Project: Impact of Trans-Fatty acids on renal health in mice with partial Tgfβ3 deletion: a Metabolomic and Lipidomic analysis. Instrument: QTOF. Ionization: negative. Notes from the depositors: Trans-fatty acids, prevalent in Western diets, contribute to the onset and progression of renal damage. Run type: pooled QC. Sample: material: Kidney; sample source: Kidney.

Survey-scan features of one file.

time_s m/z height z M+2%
1653 182.898 9.3e2 - -
1653 1051.941 8.9e2 - -
1654 136.921 1.3e3 - -
1655 624.963 8.9e2 - -
1656 188.948 1.3e3 - -
1656 233.946 1.2e3 - -
1657 324.888 1.2e3 - -
1657 134.988 1.0e3 - -
1658 219.965 1.0e3 - -
1658 152.900 1.0e3 - -
1658 150.960 9.9e2 - -
1659 154.991 1.5e3 - -
1660 374.955 1.1e3 - -
1661 256.894 9.2e2 - -
1662 163.978 9.5e2 - -
1662 89.025 9.2e2 - -
1662 372.973 9.1e2 - -
1664 322.893 9.7e2 - -
1665 734.825 9.3e2 - -
1666 184.920 9.5e2 - -
1667 188.945 1.4e3 - -
1667 222.950 1.1e3 - -
1667 461.882 9.0e2 - -
1668 154.991 1.6e3 - -
1668 256.934 1.0e3 - -
1668 442.834 9.0e2 - -
1669 137.900 1.2e3 - -
1669 1024.936 1.0e3 - -
1670 160.989 2.9e3 - -
1670 362.942 1.8e3 - -
1671 160.986 2.9e3 - -
1672 143.937 1.1e3 - -
1673 130.888 1.1e3 - -
1673 203.940 9.9e2 - -
1674 640.966 1.1e3 - -
1674 474.979 9.1e2 - -
1675 225.898 1.0e3 - -
1675 199.900 9.2e2 - -
1678 163.926 1.2e3 - -
1678 294.887 1.0e3 - -
1678 438.968 9.4e2 - -
1679 674.958 1.0e3 - -
1680 177.957 2.1e3 - -
1681 118.943 9.9e2 - -
1681 324.884 9.8e2 - -
1682 147.011 1.1e3 - -
1682 264.999 1.0e3 - -
1682 165.979 9.5e2 - -
1683 166.924 1.2e3 - -
1683 134.963 8.9e2 - -
1683 150.960 8.9e2 - -
1684 488.965 1.3e3 - -
1686 372.975 9.1e2 - -
1686 424.909 8.9e2 - -
1687 144.923 9.1e2 - -
1688 228.964 9.2e2 - -
1688 173.909 9.0e2 - -
1688 179.012 8.9e2 - -
1689 135.905 2.4e3 - -
1689 180.900 1.9e3 - -
1689 355.029 1.7e3 - -
1689 324.887 1.0e3 - -
1690 160.976 2.0e3 - -
1690 178.993 1.2e3 - -
1690 318.979 1.0e3 - -
1691 180.914 1.7e3 - -
1691 136.921 1.2e3 - -
1692 268.896 9.3e2 - -
1693 322.891 1.1e3 - -
1694 135.912 2.2e3 - -
1695 272.959 1.0e3 - -
1696 134.988 9.3e2 - -
1696 1095.931 9.2e2 - -
1697 178.954 1.5e3 - -
1697 219.966 1.2e3 - -
1697 1051.942 9.7e2 - -
1697 778.956 8.9e2 - -
1698 188.947 1.2e3 - -
1700 188.933 9.9e2 - -
1701 330.897 1.1e3 - -
1701 174.997 1.1e3 - -
1701 256.935 1.0e3 - -
1702 204.956 1.4e3 - -
1703 203.941 1.4e3 - -
1704 718.852 1.0e3 - -
1704 131.968 1.0e3 - -
1705 680.055 8.9e2 - -
1706 398.884 9.8e2 - -
1706 158.939 9.7e2 - -
1707 644.850 1.2e3 - -
1707 222.951 1.0e3 - -
1707 236.929 9.7e2 - -
1708 131.951 2.6e3 - -
1709 182.898 1.0e3 - -
1710 226.996 1.1e3 - -
1711 530.866 9.7e2 - -
1712 138.907 1.3e3 - -
1713 139.891 1.2e3 - -
1713 128.974 1.0e3 - -
1714 150.961 9.5e2 - -
1714 473.286 9.1e2 - -
1715 666.839 1.1e3 - -
1715 128.933 9.7e2 - -
1716 180.914 1.8e3 - -
1716 147.940 1.3e3 - -
1716 186.980 1.2e3 - -
1717 269.131 9.7e2 - -
1717 397.227 9.3e2 - -
1717 424.910 9.1e2 - -
1718 162.839 1.8e3 - -
1718 151.896 1.1e3 - -
1719 180.900 2.5e3 - -
1720 152.898 1.1e3 - -
1721 226.966 3.3e3 - -
1721 211.918 1.6e3 - -
1721 778.955 9.5e2 - -
1721 224.999 9.4e2 - -
1722 128.878 2.4e3 - -
1722 424.983 9.0e2 - -
1723 588.957 2.2e3 - -
1723 137.900 1.3e3 - -
1723 690.965 9.7e2 - -
1725 152.900 9.5e2 - -
1725 103.950 9.2e2 - -
1726 135.911 2.0e3 - -
1728 628.964 1.1e3 - -
1729 131.969 9.3e2 - -
1730 443.831 1.6e3 - -
1730 187.942 1.3e3 - -
1730 207.920 1.0e3 - -
1731 94.919 1.4e3 - -
1731 172.869 1.2e3 - -
1731 95.953 1.0e3 - -
1732 324.888 1.3e3 - -
1732 178.992 1.2e3 - -
1732 297.901 1.1e3 - -
1733 455.865 9.7e2 - -
1733 640.967 9.7e2 - -
1734 160.976 2.1e3 - -
1734 206.942 1.2e3 - -
1735 188.932 1.1e3 - -
1735 217.952 1.1e3 - -
1735 340.204 9.4e2 - -
1736 96.939 1.0e3 - -
1736 157.932 9.3e2 - -
1738 204.956 1.2e3 - -
1738 290.935 1.1e3 - -
1738 728.959 9.8e2 - -
1739 838.939 3.5e3 - -
1739 180.914 1.6e3 - -
1739 108.989 1.1e3 - -
1741 135.912 2.0e3 - -
1742 222.951 1.1e3 - -
1743 574.969 9.1e2 - -
1745 228.964 1.1e3 - -
1745 690.964 1.0e3 - -
1745 95.953 1.0e3 - -
1745 262.938 9.4e2 - -
1745 539.897 9.0e2 - -
1746 231.930 1.1e3 - -
1748 718.852 9.2e2 - -
1749 352.855 3.5e3 - -
1750 220.979 2.1e3 - -
1750 129.938 1.3e3 - -
1750 411.880 9.2e2 - -
1751 290.936 1.0e3 - -
1752 166.994 3.2e3 - -
1752 236.929 1.1e3 - -
1754 152.898 1.0e3 - -
1756 301.931 1.1e3 - -
1757 143.937 1.2e3 - -
1757 262.912 9.1e2 - -
1758 329.029 1.8e3 - -
1758 269.131 9.0e2 - -
1759 718.853 9.8e2 - -
1760 226.996 1.1e3 - -
1760 712.834 9.6e2 - -
1760 165.041 9.1e2 - -
1761 151.896 1.2e3 - -
1761 336.875 9.5e2 - -
1762 1051.942 1.0e3 - -
1762 233.930 1.0e3 - -
1762 199.900 1.0e3 - -
1762 500.976 9.6e2 - -
1764 420.841 2.6e3 - -
1765 163.978 1.1e3 - -
1765 379.156 9.5e2 - -
1766 135.911 1.8e3 - -
1767 123.005 1.7e3 - -
1767 742.956 9.6e2 - -
1767 291.885 9.2e2 - -
1768 255.010 1.5e3 - -
1768 137.901 1.1e3 - -
1768 1024.941 9.2e2 - -
1768 398.886 8.9e2 - -
1769 262.860 1.7e3 - -
1769 128.997 9.3e2 - -
1770 598.848 1.1e3 - -
1770 330.897 9.8e2 - -
1771 160.976 2.1e3 - -
1771 131.969 1.1e3 - -
1771 422.971 9.7e2 - -
1771 522.967 9.3e2 - -
1772 474.976 9.7e2 - -
1774 180.900 1.8e3 - -
1774 180.914 1.6e3 - -
1774 462.968 1.0e3 - -
1775 888.936 3.4e3 - -
1775 93.035 1.1e3 - -
1775 152.899 1.1e3 - -
1775 120.991 1.1e3 - -
1775 104.996 9.5e2 - -
1776 512.967 1.1e3 - -
1776 324.888 1.0e3 - -
1778 231.932 1.1e3 - -
1778 473.285 1.1e3 - -
1779 459.001 9.0e2 - -
1781 574.969 9.2e2 - -
1783 254.986 1.1e3 - -
1784 293.987 1.2e3 - -
1784 203.941 9.9e2 - -
1785 152.979 1.3e3 - -
1786 217.861 2.3e3 - -
1786 174.878 1.5e3 - -
1786 231.929 1.1e3 - -
1788 299.934 1.8e3 - -
1788 178.976 1.3e3 - -
1788 322.890 1.2e3 - -
1788 147.011 9.2e2 - -
1788 233.935 9.0e2 - -
1789 236.928 1.1e3 - -
1791 301.930 9.9e2 - -
1792 160.976 2.2e3 - -
1792 178.993 1.3e3 - -
1793 738.946 3.1e3 - -
1793 94.919 1.3e3 - -
1793 186.980 8.9e2 - -
1794 151.896 1.3e3 - -
1794 137.900 1.2e3 - -
1794 131.969 1.1e3 - -
1794 578.968 9.1e2 - -
1794 217.952 8.9e2 - -
1795 339.987 9.1e2 - -
1797 180.908 1.6e3 - -
1797 199.899 9.5e2 - -
1797 103.950 9.2e2 - -
1798 437.815 1.0e3 - -
1798 272.961 9.3e2 - -
1799 143.937 1.2e3 - -
1799 362.968 9.2e2 - -
1800 1095.931 9.3e2 - -
1801 447.973 1.4e3 - -
1802 160.989 3.4e3 - -
1802 180.914 1.6e3 - -
1802 374.956 1.5e3 - -
1802 190.977 9.1e2 - -
1803 151.894 1.1e3 - -
1804 105.014 1.0e3 - -
1804 398.884 1.0e3 - -
1805 806.978 1.1e3 - -
1805 174.996 9.2e2 - -
1806 371.901 9.3e2 - -
1807 135.912 2.2e3 - -
1808 179.903 1.1e3 - -
1809 188.946 1.2e3 - -
1809 200.940 1.0e3 - -
1811 290.935 1.0e3 - -
1812 118.980 1.4e3 - -
1812 449.971 9.7e2 - -
1813 328.955 2.0e3 - -
1813 294.888 1.1e3 - -
1814 962.933 9.8e2 - -
1815 352.920 1.2e3 - -
1815 158.939 9.2e2 - -
1816 233.946 1.0e3 - -
1817 203.941 1.3e3 - -
1817 225.898 9.7e2 - -
1817 366.906 8.9e2 - -
1818 219.966 1.2e3 - -
1818 216.940 9.2e2 - -
1819 330.898 1.1e3 - -
1819 696.967 9.1e2 - -
1820 231.932 1.1e3 - -
1820 182.898 1.1e3 - -
1820 264.999 9.1e2 - -
1820 712.837 8.9e2 - -
1821 1054.954 9.3e2 - -
1821 462.969 9.2e2 - -
1822 188.933 1.2e3 - -
1822 163.978 1.0e3 - -
1822 455.868 9.1e2 - -
1823 191.948 2.7e3 - -
1823 180.900 2.0e3 - -
1823 385.981 1.3e3 - -
1823 104.954 9.0e2 - -
1824 226.996 1.0e3 - -
1824 222.951 9.8e2 - -
1824 130.888 9.4e2 - -
1825 174.997 9.6e2 - -
1825 203.941 9.3e2 - -
1825 397.228 9.0e2 - -
1825 303.883 9.0e2 - -
1827 365.892 1.0e3 - -
1828 266.151 1.4e3 - -
1828 606.038 1.1e3 - -
1828 152.899 1.0e3 - -
1829 792.954 8.9e2 - -
1831 118.943 9.8e2 - -
1832 340.204 1.0e3 - -
1832 718.852 9.5e2 - -
1833 532.018 1.5e3 1 -
1833 370.002 1.3e3 - -
1833 596.006 1.1e3 - -
1834 108.989 9.5e2 - -
1834 310.962 9.4e2 - -
1835 291.886 9.1e2 - -
1836 384.983 2.1e3 - -
1836 116.986 1.6e3 - -
1836 180.913 1.5e3 - -
1836 213.916 1.0e3 - -
1837 129.976 2.1e3 - -
1837 204.956 1.4e3 - -
1838 104.965 1.0e3 - -
1838 263.869 9.7e2 - -
1838 158.939 9.6e2 - -
1839 96.939 1.0e3 - -
1840 324.887 1.1e3 - -
1841 174.997 9.7e2 - -
1841 265.971 9.4e2 - -
1841 131.969 9.0e2 - -
1842 128.974 1.4e3 - -
1842 256.935 1.0e3 - -
1843 180.900 2.0e3 - -
1844 178.952 1.5e3 - -
1845 207.920 9.6e2 - -
1846 165.938 1.1e3 - -
1847 254.935 1.9e3 - -
1847 219.967 1.0e3 - -
1849 375.951 2.0e3 - -
1849 225.898 1.0e3 - -
1850 458.001 2.3e3 - -
1850 680.057 1.2e3 - -
1850 104.961 1.0e3 - -
1850 474.976 1.0e3 - -
1850 324.891 9.7e2 - -
1851 135.911 2.0e3 - -
1851 365.889 1.2e3 - -
1852 150.961 1.1e3 - -
1852 217.952 1.0e3 - -
1854 335.862 9.1e2 - -
1855 160.976 2.2e3 - -
1856 170.871 1.4e3 - -
1857 324.888 1.2e3 - -
1857 182.898 1.0e3 - -
1857 199.899 1.0e3 - -
1857 398.887 1.0e3 - -
1857 139.891 9.9e2 - -
1858 231.931 1.2e3 - -
1858 96.939 9.6e2 - -
1859 1024.945 9.5e2 - -
1859 412.967 9.4e2 - -
1859 301.931 9.3e2 - -
1860 97.005 1.4e3 - -
1860 322.890 1.4e3 - -
1862 262.937 1.1e3 - -
1862 339.988 1.1e3 - -
1862 309.863 9.0e2 - -
1863 93.035 1.2e3 - -
1864 294.990 2.0e3 - -
1864 163.927 1.1e3 - -
1864 596.007 9.6e2 - -
1865 988.929 2.2e3 - -
1865 180.900 2.0e3 - -
1865 135.911 1.9e3 - -
1865 180.914 1.8e3 - -
1866 1047.937 1.3e3 - -
1866 310.961 1.1e3 - -
1867 164.928 3.4e3 - -
1868 207.920 1.0e3 - -
1869 560.976 9.2e2 - -
1870 488.830 1.2e3 - -
1871 1038.926 1.9e3 - -
1871 896.953 1.2e3 - -
1871 294.887 1.1e3 - -
1871 96.939 1.0e3 - -
1871 256.894 9.3e2 - -
1872 188.933 9.6e2 - -
1872 411.880 9.6e2 - -
1872 1165.985 8.9e2 - -
1874 132.978 1.0e3 - -
1875 275.904 1.3e3 - -
1875 522.974 9.7e2 - -
1876 188.948 1.4e3 - -
1878 278.913 1.5e3 - -
1878 269.131 1.0e3 - -
1878 131.968 9.8e2 - -
1878 248.937 9.0e2 - -
1879 233.946 1.0e3 - -
1879 233.930 9.1e2 - -
1879 200.941 9.0e2 - -
